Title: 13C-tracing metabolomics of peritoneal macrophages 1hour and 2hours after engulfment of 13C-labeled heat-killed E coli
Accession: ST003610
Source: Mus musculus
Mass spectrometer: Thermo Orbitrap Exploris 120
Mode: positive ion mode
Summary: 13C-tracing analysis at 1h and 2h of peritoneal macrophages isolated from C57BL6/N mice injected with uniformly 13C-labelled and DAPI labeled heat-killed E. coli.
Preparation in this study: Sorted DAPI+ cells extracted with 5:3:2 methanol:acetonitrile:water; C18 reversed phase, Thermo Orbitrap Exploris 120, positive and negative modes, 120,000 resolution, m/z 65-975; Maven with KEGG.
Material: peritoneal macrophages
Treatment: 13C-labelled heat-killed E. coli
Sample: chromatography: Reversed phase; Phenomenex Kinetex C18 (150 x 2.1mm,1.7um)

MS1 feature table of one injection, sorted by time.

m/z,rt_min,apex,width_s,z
762.592,2.23,5.2e5,45,-
814.689,2.23,4.6e5,53,1
478.322,2.23,3.0e5,2,1
428.373,2.23,2.4e5,4,1
675.419,2.23,1.5e5,2,2
780.591,2.23,1.4e5,39,-
280.263,2.23,1.3e5,4,-
286.310,2.23,8.6e4,4,-
494.324,2.23,8.2e4,4,-
239.664,2.23,6.6e4,2,-
776.639,2.23,6.3e4,23,-
112.519,2.23,5.1e4,5,-
638.973,2.23,4.8e4,4,-
89.008,2.23,4.4e4,7,-
615.455,2.23,5.9e5,4,2
747.610,2.23,4.4e5,59,-
653.406,2.23,1.9e5,2,2
486.249,2.23,1.6e5,2,-
466.293,2.23,1.6e5,3,-
99.014,2.23,1.1e5,3,-
458.217,2.23,6.3e4,1,-
817.591,2.23,5.4e4,17,-
488.367,2.23,5.1e4,2,-
732.611,2.23,5.1e4,14,-
617.933,2.24,1.4e5,3,2
833.650,2.24,1.1e5,51,-
631.393,2.24,3.1e5,2,2
704.212,2.24,1.3e5,4,1
737.579,2.24,9.0e4,14,-
722.597,2.24,8.5e4,54,-
633.871,2.24,8.5e4,2,-
842.604,2.24,5.4e4,5,-
68.994,2.24,5.1e4,12,-
327.214,2.24,4.6e4,5,-
609.380,2.25,4.0e5,2,2
101.071,2.25,3.6e5,2,-
153.113,2.25,2.9e5,3,-
763.599,2.25,1.2e5,21,-
611.857,2.25,9.4e4,2,2
506.288,2.25,6.5e4,2,-
